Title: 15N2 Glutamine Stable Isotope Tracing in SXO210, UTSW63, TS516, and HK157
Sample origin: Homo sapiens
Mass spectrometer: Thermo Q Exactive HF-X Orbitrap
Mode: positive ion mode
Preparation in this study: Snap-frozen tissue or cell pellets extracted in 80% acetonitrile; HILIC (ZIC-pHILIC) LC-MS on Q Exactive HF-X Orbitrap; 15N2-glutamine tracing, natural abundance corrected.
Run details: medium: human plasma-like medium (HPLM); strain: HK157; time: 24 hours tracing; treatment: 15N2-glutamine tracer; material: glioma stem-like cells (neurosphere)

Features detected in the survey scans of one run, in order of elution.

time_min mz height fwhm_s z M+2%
7.75 261.889 6.6e4 6 - -
7.75 239.105 4.2e4 7 - -
7.75 419.790 3.7e4 8 - -
7.75 130.086 3.6e4 14 - -
7.75 172.975 3.0e4 12 - -
7.77 167.048 2.0e5 8 - -
7.77 374.939 1.7e5 5 - -
7.77 717.059 1.5e5 7 - -
7.77 136.021 1.3e5 15 - -
7.77 235.091 1.2e5 6 - -
7.77 392.910 1.2e5 6 - -
7.77 85.028 1.2e5 7 - -
7.77 112.050 1.1e5 9 - -
7.77 360.149 7.8e4 6 - -
7.77 319.846 5.9e4 8 - -
7.77 144.982 5.0e4 10 - -
7.77 144.065 4.9e4 12 - -
7.77 80.317 3.9e4 9 - -
7.77 119.081 3.4e4 10 - -
7.79 626.946 2.6e5 5 - -
7.79 390.913 2.5e5 7 - -
7.79 243.918 2.4e5 8 - -
7.79 495.925 2.4e5 6 - -
7.79 224.846 2.4e5 7 - -
7.79 118.108 2.2e5 9 - -
7.79 364.903 2.1e5 6 - -
7.79 259.892 2.1e5 8 - -
7.79 457.969 2.0e5 5 - -
7.79 642.921 1.9e5 5 - -
7.79 294.999 1.8e5 5 - -
7.79 381.078 1.8e5 7 - -
7.79 108.011 1.7e5 6 - -
7.79 187.071 1.7e5 7 - -
7.79 187.957 1.7e5 5 - -
7.79 227.943 1.6e5 8 - -
7.79 127.021 1.6e5 5 - -
7.79 435.987 1.6e5 6 - -
7.79 245.915 1.4e5 8 - -
7.79 377.805 1.2e5 7 - -
7.79 203.931 1.1e5 8 - -
